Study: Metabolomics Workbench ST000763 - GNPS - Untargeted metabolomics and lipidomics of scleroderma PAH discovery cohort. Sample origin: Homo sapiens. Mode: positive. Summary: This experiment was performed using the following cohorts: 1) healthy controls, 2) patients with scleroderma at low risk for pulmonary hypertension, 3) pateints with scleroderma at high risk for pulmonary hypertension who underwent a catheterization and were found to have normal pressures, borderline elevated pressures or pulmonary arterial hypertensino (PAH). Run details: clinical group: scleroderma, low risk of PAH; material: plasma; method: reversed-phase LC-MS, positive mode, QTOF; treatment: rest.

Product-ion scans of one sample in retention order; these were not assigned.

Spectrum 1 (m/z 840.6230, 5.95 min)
782.5692 100
184.0738 14

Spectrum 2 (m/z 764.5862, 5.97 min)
623.5016 100
706.5366 34
184.0733 14
337.2737 7
579.5314 2

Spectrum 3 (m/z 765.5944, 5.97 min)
624.5055 100
707.5376 27
184.0733 13
623.5029 8
752.5748 6
751.5662 5
337.2732 4
338.2762 3
706.5263 3
580.5411 2

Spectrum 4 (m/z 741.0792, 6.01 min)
732.5541 100
184.0730 21
600.5078 19
599.5024 17
733.5556 3

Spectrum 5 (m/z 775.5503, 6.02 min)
775.5600 100
603.5362 22
184.0730 13
717.5836 5
635.4991 4
550.3170 3
732.5518 3
603.5599 3
733.5778 2
478.3197 2
86.0952 1

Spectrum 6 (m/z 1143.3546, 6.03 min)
806.5716 100
744.5477 55
782.5544 28
751.5637 14
734.5510 14

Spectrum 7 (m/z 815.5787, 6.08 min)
806.5671 100
807.5706 93
184.0733 20
808.5737 4

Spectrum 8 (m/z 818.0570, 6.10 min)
806.5696 100
807.5728 96
184.0730 28
818.0545 23
645.4835 18
769.4767 17
770.4825 15
646.4895 12
808.5784 8
550.3289 4
809.5832 4
810.5824 3
623.5061 2
478.3290 2
185.0769 2

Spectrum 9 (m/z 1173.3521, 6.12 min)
1173.3379 100
782.5672 91
806.5669 56
807.5724 29
758.5706 27
732.5507 17
184.0736 15
733.5521 13
808.5785 11
783.5655 10
804.5522 6
805.5477 3
734.5543 3
759.5516 3
781.5460 3
757.5551 3
780.5457 2
758.5291 2
760.5701 2

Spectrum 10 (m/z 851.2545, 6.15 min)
851.2468 100
356.0699 31
355.0732 23
429.0938 18
623.5038 16
371.1020 12
504.1149 11
372.1017 11
281.0489 8
446.1176 8
816.1891 8
445.1149 7
341.0095 7
445.1346 5
816.2231 5
207.0269 5
430.0944 4
224.0669 4
266.9963 4
282.0459 4
342.0110 4
764.5127 4

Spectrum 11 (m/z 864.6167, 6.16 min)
806.5677 100
765.5200 34
184.0742 23
628.5294 19
804.5297 14
526.3322 13
628.5494 12
864.6246 12
624.5361 12
624.4900 10
623.4996 10
782.5734 8
846.6373 5
723.4839 5
608.3324 4
122.0184 3

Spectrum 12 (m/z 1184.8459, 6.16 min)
804.5476 100
782.5668 51
805.5510 46
783.5652 25
745.4821 12
184.0729 8
806.5756 3
621.4594 3
746.4679 3
621.5054 2
622.4808 2
